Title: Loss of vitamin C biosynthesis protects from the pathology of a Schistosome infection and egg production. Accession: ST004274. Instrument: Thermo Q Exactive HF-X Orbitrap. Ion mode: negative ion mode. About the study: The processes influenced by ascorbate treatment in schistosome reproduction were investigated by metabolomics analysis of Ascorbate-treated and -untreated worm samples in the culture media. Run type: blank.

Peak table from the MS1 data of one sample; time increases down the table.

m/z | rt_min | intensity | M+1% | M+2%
155.038 | 11.44 | 7.8e4 | - | -
94.997 | 11.44 | 7.8e4 | - | -
122.035 | 11.44 | 5.5e4 | - | -
262.955 | 11.46 | 2.0e5 | - | -
255.310 | 11.46 | 1.7e5 | - | -
315.254 | 11.46 | 8.9e4 | - | -
271.228 | 11.46 | 8.0e4 | - | -
173.118 | 11.46 | 7.1e4 | - | -
165.006 | 11.46 | 6.2e4 | - | -
184.938 | 11.48 | 5.4e4 | - | -
174.829 | 11.48 | 5.1e4 | - | -
156.991 | 11.50 | 1.7e6 | - | -
233.155 | 11.50 | 5.8e4 | - | -
225.391 | 11.52 | 1.2e5 | - | -
119.032 | 11.52 | 9.5e4 | - | -
194.901 | 11.52 | 9.3e4 | - | -
228.205 | 11.52 | 6.2e4 | - | -
99.020 | 11.54 | 7.0e4 | - | -
236.992 | 11.54 | 5.9e4 | - | -
138.988 | 11.54 | 5.9e4 | - | -
165.040 | 11.54 | 5.0e4 | - | -
101.025 | 11.56 | 5.8e5 | - | -
197.903 | 11.56 | 7.6e4 | - | -
137.967 | 11.56 | 4.8e4 | - | -
318.922 | 11.58 | 7.2e4 | - | -
141.013 | 11.58 | 6.1e4 | - | -
300.883 | 11.58 | 5.7e4 | - | -
192.911 | 11.60 | 8.1e5 | - | -
156.999 | 11.60 | 2.6e5 | - | -
77.040 | 11.60 | 8.8e4 | - | -
124.004 | 11.60 | 6.5e4 | - | -
174.828 | 11.60 | 5.4e4 | - | -
239.140 | 11.60 | 4.9e4 | - | -
156.991 | 11.62 | 1.8e6 | - | -
134.895 | 11.62 | 1.2e6 | - | -
99.007 | 11.62 | 9.2e5 | - | -
273.883 | 11.62 | 6.6e5 | 11 | -
264.945 | 11.62 | 4.0e5 | 11 | -
350.861 | 11.62 | 3.7e5 | 28 | 14
274.880 | 11.62 | 2.6e5 | - | -
